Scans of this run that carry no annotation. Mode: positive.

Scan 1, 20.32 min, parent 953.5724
69.0452:1 226.9508:2 259.1684:1 260.1103:2 355.0737:1 467.2032:34 468.2064:10 469.2022:2 478.1946:1 555.1921:1 804.6747:1 897.5162:7 898.5123:6 951.5489:8 953.5697:100

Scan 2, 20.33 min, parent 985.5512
467.2038:23 468.2047:6 543.1857:5 557.2021:6 558.2037:3 571.1784:3 602.1988:33 603.2011:19 604.2022:3 620.2114:3 643.2020:18 644.2044:9 661.2111:4 675.2271:100 676.2297:53 677.2251:7 707.2498:7 897.5021:5 898.5084:3

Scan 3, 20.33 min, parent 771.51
195.0022:100 196.0068:3 226.9506:12 467.2031:51 577.5170:9 578.5182:4

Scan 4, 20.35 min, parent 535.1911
299.0604:4 311.0879:3 355.0779:13 467.2030:100 468.2063:27

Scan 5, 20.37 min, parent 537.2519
89.0601:3 107.9658:2 133.0845:2 167.0535:2 198.9639:3 223.0628:13 242.9532:2 299.0602:17 300.0604:3 311.0882:3 355.0779:11 356.0817:4 455.2556:2 467.2028:63 468.2061:34 469.2030:15 470.2022:3 537.2499:100

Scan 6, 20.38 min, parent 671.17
107.9667:3 355.0746:4 467.2030:100 468.2059:25 669.3259:18 669.4359:7

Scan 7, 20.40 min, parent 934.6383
219.1737:11 259.1677:9 260.1722:3 415.1735:100 416.1765:22 467.2033:17 471.2358:81 472.2390:19 527.2986:87 528.3022:24 563.2252:41 564.2284:13 581.2361:29 582.2402:10 583.3615:13 584.3647:5 619.2872:26 620.2931:10 637.2983:6 639.4240:11 640.4241:4 657.2916:3 675.3494:23 676.3534:8 731.4113:18 732.4147:10

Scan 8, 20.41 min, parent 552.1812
355.0779:13 467.2031:100 468.2064:31 469.2036:6 550.6263:27

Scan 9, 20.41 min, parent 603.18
311.0883:3 355.0783:13 467.2030:100 468.2060:25 469.2028:3 601.4521:6

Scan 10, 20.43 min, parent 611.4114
57.0704:2 59.0496:2 71.0858:2 85.1012:2 89.0600:3 107.9670:3 115.0747:2 133.0851:2 254.0480:2 355.0690:5 356.0683:2 435.3792:59 436.3827:17 437.3872:2 467.2029:14 468.2090:3 477.3902:3 609.3937:3 611.4189:100

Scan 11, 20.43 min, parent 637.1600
226.9505:8 355.0783:11 467.2032:100 468.2064:25 469.2044:4 491.3707:3

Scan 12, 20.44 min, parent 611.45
59.0496:4 71.0858:4 89.0600:8 107.9665:4 133.0848:4 339.1547:5 355.0685:8 435.3792:100 436.3818:27 437.3882:4 467.2029:21 468.2027:4 477.3885:7 478.3910:3 609.4196:10

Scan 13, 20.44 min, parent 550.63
107.9668:4 243.9409:4 355.0782:11 467.2029:100 468.2061:7 550.6261:31

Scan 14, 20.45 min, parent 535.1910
311.0885:4 355.0782:13 467.2032:100 468.2062:26 469.2026:3

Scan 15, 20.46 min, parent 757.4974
195.0022:100 196.0062:3 467.2031:36 468.2070:10 469.2043:4 563.5016:11 564.5048:4

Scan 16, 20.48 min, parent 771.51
195.0023:100 196.0055:3 226.9506:12 467.2031:50 468.2044:4 577.5183:10 578.5217:4

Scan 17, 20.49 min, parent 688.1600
355.0783:5 467.2032:100 468.2064:25 469.2058:3

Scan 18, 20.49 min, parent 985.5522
467.2030:41 468.2065:11 543.1829:5 602.1985:38 603.2020:18 643.2040:15 644.2068:8 675.2269:100 676.2289:55 677.2292:6 707.2523:7 897.5029:13 898.5085:8

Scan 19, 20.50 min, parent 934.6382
219.1733:11 259.1683:20 260.1717:7 415.1733:100 416.1765:27 467.2033:40 468.2042:8 471.2363:79 472.2385:23 527.2983:93 528.3024:24 563.2249:40 564.2304:12 581.2352:28 582.2396:9 583.3590:12 619.2885:25 620.2937:9 637.2966:7 639.4204:10 640.4268:6 657.2914:4 675.3502:27 676.3492:11 731.4138:19 732.4178:10

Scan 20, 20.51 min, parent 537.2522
71.0855:2 89.0598:3 107.9660:2 198.9630:2 223.0623:2 242.9525:2 299.0603:7 300.0608:2 311.0876:3 355.0784:12 356.0823:3 467.2030:67 468.2062:36 469.2032:15 470.2065:4 495.2997:8 496.3029:4 537.2501:100

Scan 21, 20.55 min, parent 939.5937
183.1009:2 226.9512:6 243.9407:4 379.9151:1 467.2033:30 468.2065:6 469.2047:1 479.3332:1 534.4262:1 937.5554:5 939.5918:100

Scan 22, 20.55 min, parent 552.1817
355.0784:12 467.2033:100 468.2063:29 469.2040:5 550.6264:28

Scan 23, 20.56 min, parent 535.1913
311.0885:3 355.0782:12 467.2030:100 468.2060:27 495.2994:8

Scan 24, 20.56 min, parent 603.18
355.0780:12 467.2031:100 468.2059:25 601.4552:6

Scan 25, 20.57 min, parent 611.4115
57.0703:2 71.0855:2 89.0600:3 107.9661:2 115.0752:5 239.0925:3 339.1533:3 355.0693:5 435.3791:65 436.3820:20 467.2033:13 468.2050:4 477.3893:5 609.3965:3 611.4085:100

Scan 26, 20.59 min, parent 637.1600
158.9637:3 226.9507:9 295.1501:5 311.0892:3 355.0786:10 363.2860:3 467.2029:100 468.2060:25 469.2049:4 491.3682:10 569.4358:10 570.4423:4 635.4078:3

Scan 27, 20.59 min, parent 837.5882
90.9771:2 92.0469:2 107.9666:2 158.9632:1 173.0778:29 174.0819:2 226.9503:22 227.1989:5 243.9399:5 283.2637:2 294.9382:2 311.2936:4 355.0785:1 362.9240:10 393.2069:6 405.6569:1 454.1561:1 467.2029:43 468.2038:7 599.4512:2 633.3914:5 837.5872:100

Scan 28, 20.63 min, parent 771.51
195.0022:100 226.9505:20 243.9404:3 467.2029:51 577.5167:10 578.5185:5 599.5046:3

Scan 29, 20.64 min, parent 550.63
107.9667:4 243.9404:4 355.0780:10 467.2028:100 468.2061:9 469.2022:3 550.6259:33

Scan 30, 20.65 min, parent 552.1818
107.9669:3 311.0885:3 355.0781:14 467.2029:100 468.2060:31 469.2040:6 550.6260:31

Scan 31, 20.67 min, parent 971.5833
92.0458:1 198.9738:1 226.9511:1 467.2038:25 468.2048:6 469.2057:1 633.3917:1 647.5674:1 819.5071:5 820.5080:1 969.5621:7 971.5796:100

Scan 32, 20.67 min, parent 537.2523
89.0593:2 107.9667:3 133.0848:2 158.9638:3 198.9639:2 226.9509:3 299.0607:6 311.0891:3 355.0776:12 356.0812:3 455.2558:2 467.2031:63 468.2064:34 469.2034:16 470.2045:3 495.2980:22 496.3011:9 497.2983:2 537.2502:100

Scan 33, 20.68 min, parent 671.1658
89.0601:4 226.9503:6 243.9402:4 355.0780:4 467.2029:100 468.2060:25 469.2014:4 669.3265:19 669.4328:4

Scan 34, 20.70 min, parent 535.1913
73.0290:3 311.0891:4 355.0781:13 467.2030:100 468.2061:27 469.2032:3 495.2977:19

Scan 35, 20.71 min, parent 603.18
226.9506:4 355.0783:12 467.2032:100 468.2065:23 601.4617:4

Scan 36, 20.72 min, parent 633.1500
71.0862:1 90.9767:4 97.1015:2 107.9670:4 111.1169:2 129.0906:2 158.9634:8 173.0783:2 226.9505:48 243.9403:5 260.9307:2 357.0681:1 362.9261:2 467.2030:7 631.4337:8 633.1475:100

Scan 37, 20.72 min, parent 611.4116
57.0703:2 85.1011:2 89.0599:4 91.0573:2 107.9664:2 115.0752:13 199.0193:2 254.0478:3 339.1559:4 355.0685:7 356.0673:2 357.0628:2 435.3792:68 436.3824:20 467.2032:10 468.2024:2 477.3896:5 543.3481:5 609.3922:4 611.4078:100

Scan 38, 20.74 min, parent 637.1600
90.9769:3 107.9665:3 158.9633:6 226.9505:23 295.1506:22 355.0785:10 363.2850:13 467.2030:100 468.2061:27 469.2034:4 491.3689:32 492.3725:10 569.4348:6 635.1469:41 635.4086:4

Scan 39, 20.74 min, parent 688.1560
217.1037:10 226.9496:5 243.9407:3 355.0785:5 377.0937:3 467.2029:100 468.2061:24

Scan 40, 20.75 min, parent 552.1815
107.9666:3 226.9506:3 311.0884:4 355.0783:11 467.2031:100 468.2061:30 469.2048:6 483.1774:3 550.6260:36

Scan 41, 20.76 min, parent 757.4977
195.0022:100 196.0059:4 467.2032:31 468.2065:9 469.2054:3 563.5016:12 564.5032:4 585.4819:3

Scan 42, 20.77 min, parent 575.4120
73.0279:36 81.0692:4 83.0847:4 89.0589:10 95.0845:5 97.1001:6 101.0698:7 107.9668:3 109.0998:4 111.1165:5 133.0856:9 158.9638:3 177.1111:4 205.1064:4 226.9504:4 355.0788:6 467.2029:100 468.2061:21 573.4387:6 575.4114:94

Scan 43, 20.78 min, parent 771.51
195.0022:100 226.9506:26 243.9417:4 362.9242:5 467.2033:37 577.5169:9 578.5206:4 599.5073:3

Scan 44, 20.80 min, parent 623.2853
73.0289:5 85.1014:3 89.0601:5 216.9216:3 226.9504:7 295.1501:11 349.2701:3 459.2128:3 467.2010:3 468.2064:6 469.2057:5 477.3530:42 478.3570:12 545.2527:100 546.2560:42 563.2640:4 564.2656:3 573.2469:21 574.2491:8 591.2582:5 605.2734:86 606.2766:41 621.4205:3 623.2837:44

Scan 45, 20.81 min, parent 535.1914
107.9668:3 226.9508:4 299.0603:3 311.0881:3 355.0784:13 467.2031:100 468.2060:25 469.2037:3 495.2978:36

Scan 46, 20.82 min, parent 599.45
69.0452:1 89.0600:1 90.9767:5 107.9668:9 109.1013:1 133.0853:1 158.9635:11 173.0781:1 175.9538:5 226.9505:24 242.9239:1 243.9407:24 259.9146:1 260.9303:1 467.1987:1 511.3724:1 597.4327:12 597.8906:1 599.4469:100

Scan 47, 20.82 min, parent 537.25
89.0600:2 90.9770:2 107.9669:2 158.9634:3 167.0548:2 198.9643:2 226.9505:5 299.0600:6 311.0897:3 341.3044:2 355.0782:10 356.0819:2 455.2546:2 467.2031:59 468.2061:32 469.2034:13 470.2036:3 495.2977:53 496.3011:20 497.3062:4 537.2500:100

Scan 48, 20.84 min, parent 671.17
158.9638:3 226.9503:8 243.9407:6 355.0778:4 467.2031:100 468.2064:24 469.2022:4 669.3263:17 669.4377:5

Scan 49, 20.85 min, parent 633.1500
90.9769:1 158.9632:3 226.9506:18 243.9401:1 357.0673:1 358.0659:1 467.2051:1 631.4370:2 633.1474:100

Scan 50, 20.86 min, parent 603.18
226.9506:5 243.9406:3 355.0780:11 467.2030:100 468.2061:23 601.4530:5

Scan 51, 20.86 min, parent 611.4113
57.0706:2 71.0860:2 85.1014:2 89.0598:5 91.0577:4 115.0754:14 117.0910:2 158.9633:3 223.0625:3 226.9498:2 239.0933:3 254.0500:3 270.9753:3 285.0074:3 299.0609:4 339.1563:4 355.0683:13 356.0691:6 357.0637:2 435.3792:67 436.3823:21 467.2037:9 468.2043:2 477.3910:4 543.3463:3 609.3973:5 611.4088:100

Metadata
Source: Nostoc punctiforme
Mass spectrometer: Q Exactive
Preparation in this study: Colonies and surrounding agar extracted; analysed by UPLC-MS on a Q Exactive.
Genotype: pks2 knockout
Strain: ATCC 29133 (PCC 73102)
Extract: colony and surrounding agar
Project: Nostoc punctiforme ATCC 29133
